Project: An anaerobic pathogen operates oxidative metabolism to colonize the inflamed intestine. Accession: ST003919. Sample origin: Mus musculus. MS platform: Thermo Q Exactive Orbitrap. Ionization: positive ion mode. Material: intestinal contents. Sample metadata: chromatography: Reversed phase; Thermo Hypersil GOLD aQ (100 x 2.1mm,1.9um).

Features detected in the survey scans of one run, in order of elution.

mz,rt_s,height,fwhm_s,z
320.1452,66,1.4e6,3,-
929.3089,66,1.3e6,3,-
305.1454,66,1.2e6,6,-
131.1180,66,7.1e6,2,1
112.0505,66,6.6e6,2,-
134.1176,66,6.0e6,4,1
217.1184,66,3.6e6,3,-
236.1493,66,3.1e6,3,-
175.1079,66,3.0e6,5,-
264.0714,66,2.6e6,6,-
173.0922,66,2.1e6,3,-
228.0503,66,1.9e6,5,-
406.1569,66,1.7e6,5,-
448.1672,66,1.7e6,6,-
824.2779,66,1.6e6,2,1
201.0871,66,1.5e6,3,-
190.1439,66,1.1e6,2,-
114.0913,66,1.1e6,3,-
373.1718,66,1.1e6,8,-
301.1429,66,9.6e5,2,-
350.1193,66,7.9e6,5,-
349.1353,66,7.3e6,7,1
377.1302,66,4.7e6,7,-
144.1020,66,3.9e6,3,-
474.2182,66,3.5e6,2,-
238.0380,66,3.3e6,5,-
434.1518,66,2.7e6,5,1
321.1120,66,2.4e6,5,-
460.2025,66,2.3e6,2,-
375.2350,66,2.2e6,3,-
188.1213,66,2.2e6,3,-
709.2508,66,1.9e6,4,1
508.2250,66,1.8e6,3,-
216.0980,66,1.5e6,6,-
372.1865,66,1.2e6,2,-
534.2395,66,9.9e5,2,-
256.0816,67,3.4e6,4,-
318.1296,67,3.0e6,4,-
784.3081,67,2.9e6,2,1
83.0496,67,2.5e6,2,-
255.1451,67,2.0e6,3,-
492.1927,67,1.8e6,5,-
381.1504,67,1.5e6,3,-
176.1282,67,1.5e6,3,-
82.0656,67,1.4e6,2,-
427.1923,67,1.0e6,2,-
242.1135,67,2.3e6,6,-
380.1663,67,1.4e6,2,-
206.1653,67,1.1e6,3,-
187.0715,67,2.2e6,4,-
278.1234,67,1.9e6,5,-
338.1821,67,1.4e6,3,-
241.1295,67,1.3e6,3,-
170.0925,67,1.2e6,2,-
344.1562,67,9.7e5,4,-
400.1814,67,9.6e5,3,-
202.0823,67,8.7e6,4,1
286.1397,67,6.6e6,3,1
249.1082,67,3.2e6,7,-
383.2288,67,1.7e6,2,-
430.1928,67,1.1e6,3,-
204.0326,67,9.5e5,3,-
341.1819,68,1.4e6,3,-
379.1822,68,1.2e6,3,-
192.1182,68,1.1e6,2,-
152.0568,68,3.6e6,3,-
245.1133,68,1.8e6,7,-
158.0925,68,1.3e6,3,-
128.0706,68,6.5e6,3,-
391.1458,68,5.2e6,7,1
277.1031,68,4.2e6,5,1
263.1238,68,3.4e6,4,1
212.1030,68,2.9e6,6,-
268.1040,68,2.5e6,3,-
361.1823,68,2.4e6,2,-
86.0969,68,1.4e6,4,-
154.0976,68,1.3e6,2,-
330.0931,68,1.0e6,3,-
230.0773,68,9.7e5,3,-
260.1969,68,9.0e6,4,1
130.6022,68,5.6e6,4,-
184.0718,68,4.7e6,3,1
407.1409,68,4.1e6,4,-
305.1343,68,3.9e6,4,1
245.0769,68,3.0e6,4,-
370.1356,68,1.5e6,3,-
269.1608,68,1.4e6,3,-
136.0619,68,1.3e6,3,-
184.0606,68,1.2e6,4,-
345.1769,68,1.2e6,4,-
259.1038,68,1.1e6,4,-
323.1812,68,1.1e6,2,-
345.1040,68,1.1e6,3,-
351.1226,68,1.1e6,6,-
360.1037,68,1.0e6,4,-
187.6237,68,9.1e5,3,-
312.0825,68,8.7e5,3,-
141.0659,69,8.1e6,2,1
332.1564,69,5.2e6,2,1
228.0979,69,4.6e6,3,1
